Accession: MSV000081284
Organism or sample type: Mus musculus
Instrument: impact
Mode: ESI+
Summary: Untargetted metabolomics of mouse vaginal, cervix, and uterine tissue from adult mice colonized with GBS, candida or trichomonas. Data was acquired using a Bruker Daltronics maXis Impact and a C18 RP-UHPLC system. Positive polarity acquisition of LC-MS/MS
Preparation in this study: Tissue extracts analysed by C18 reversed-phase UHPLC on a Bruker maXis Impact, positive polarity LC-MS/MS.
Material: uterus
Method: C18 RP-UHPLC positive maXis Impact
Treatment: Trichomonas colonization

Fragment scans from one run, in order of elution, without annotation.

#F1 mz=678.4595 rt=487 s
184.073; 36
185.077; 3
325.216; 4
495.398; 6
676.407; 3
678.457; 100

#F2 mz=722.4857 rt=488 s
184.073; 51
185.079; 4
519.260; 5
722.484; 100

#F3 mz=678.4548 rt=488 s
184.074; 36
678.453; 100

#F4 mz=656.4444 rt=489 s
117.087; 3
184.075; 5
653.409; 8
656.440; 100

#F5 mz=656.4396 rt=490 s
184.075; 4
653.408; 5
654.404; 6
656.443; 100

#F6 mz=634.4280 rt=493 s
158.966; 8
184.070; 4
226.954; 17
631.071; 6
631.441; 3
634.428; 100

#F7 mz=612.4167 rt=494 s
90.976; 3
184.079; 3
612.417; 100

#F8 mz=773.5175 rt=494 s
184.074; 100
185.072; 5
186.081; 2
226.953; 4
279.270; 2
393.264; 2
613.478; 2
615.496; 3
629.487; 2
771.522; 2
773.516; 72

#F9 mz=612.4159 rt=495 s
184.073; 1
216.922; 1
447.288; 1
612.415; 100

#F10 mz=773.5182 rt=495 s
124.999; 2
184.074; 100
185.079; 6
226.952; 6
391.247; 2
393.257; 2
407.242; 3
629.472; 3
770.495; 4
773.516; 68

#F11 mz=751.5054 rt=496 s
184.073; 12
208.000; 3
567.399; 3
589.488; 5
590.490; 2
748.452; 2
751.502; 100

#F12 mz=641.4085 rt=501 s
134.057; 1
184.072; 1
301.214; 1
302.211; 1
557.361; 1
638.394; 2
638.467; 2
639.393; 23
641.408; 100

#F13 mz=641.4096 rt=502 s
556.357; 1
557.363; 1
638.389; 2
639.391; 18
641.408; 100

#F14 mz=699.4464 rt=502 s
184.072; 3
311.294; 6
333.205; 6
334.207; 3
389.233; 4
697.444; 2
699.443; 100

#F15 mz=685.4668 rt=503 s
117.091; 2
184.072; 2
311.295; 2
317.212; 3
335.219; 3
373.235; 3
391.241; 3
682.443; 2
683.445; 6
685.464; 100

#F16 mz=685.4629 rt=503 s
184.075; 2
317.210; 5
335.217; 2
336.226; 1
373.237; 2
391.250; 2
682.438; 2
683.393; 2
683.448; 4
685.464; 100

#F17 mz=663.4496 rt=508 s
184.072; 3
661.344; 4
661.460; 9
663.450; 100

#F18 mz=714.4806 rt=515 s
184.075; 6
226.952; 2
573.451; 2
714.482; 100

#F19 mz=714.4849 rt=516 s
184.076; 5
226.952; 2
306.892; 2
573.448; 3
575.496; 2
714.483; 100

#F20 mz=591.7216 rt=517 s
184.890; 13
252.882; 6
447.287; 6
589.376; 5
591.720; 100

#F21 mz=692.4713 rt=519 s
117.092; 4
158.966; 4
184.072; 5
216.923; 3
226.953; 8
311.294; 7
669.432; 4
689.392; 4
689.494; 31
690.391; 4
690.500; 13
692.468; 100

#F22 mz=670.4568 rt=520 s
157.107; 2
184.072; 1
200.951; 1
226.955; 2
331.209; 1
505.328; 1
667.424; 2
670.455; 100

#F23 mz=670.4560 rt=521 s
184.075; 2
226.950; 1
233.172; 1
331.215; 1
389.255; 1
447.288; 1
505.335; 1
621.414; 1
622.032; 1
667.425; 1
670.456; 100

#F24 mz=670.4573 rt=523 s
117.093; 2
158.964; 1
175.133; 1
184.073; 1
233.177; 1
389.254; 1
447.294; 1
505.331; 1
563.382; 1
667.422; 1
668.413; 1
670.455; 100

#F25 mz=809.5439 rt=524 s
86.096; 2
146.983; 2
184.074; 100
185.078; 6
207.998; 5
627.458; 6
751.452; 4
809.541; 18

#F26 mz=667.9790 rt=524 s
87.042; 46
175.134; 76
186.124; 79
331.201; 47
346.785; 45
389.244; 96
447.290; 57
505.328; 66
563.375; 87
621.419; 74
622.039; 79
665.428; 100
666.424; 46

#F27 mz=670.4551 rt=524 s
117.088; 1
184.073; 1
233.174; 1
311.298; 1
331.210; 1
389.252; 1
447.297; 2
505.331; 1
563.374; 1
621.418; 1
668.425; 1
670.456; 100

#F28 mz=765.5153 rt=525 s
145.099; 2
158.966; 3
164.010; 2
184.074; 37
185.074; 3
226.951; 6
578.520; 3
579.364; 3
621.480; 5
622.497; 3
623.490; 3
625.515; 3
762.493; 3
762.604; 2
763.477; 3
765.515; 100

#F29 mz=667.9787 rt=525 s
117.092; 71
175.133; 43
233.173; 36
331.206; 35
389.254; 58
447.290; 64
505.340; 36
563.375; 35
664.424; 48
664.752; 38
665.498; 100
666.418; 43

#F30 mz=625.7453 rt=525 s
331.953; 2
393.970; 6
413.976; 4
415.973; 3
455.990; 4
475.992; 4
477.990; 9
478.988; 3
540.005; 15
541.009; 8
558.018; 7
559.017; 3
622.029; 95
623.031; 100
624.032; 18
625.744; 10
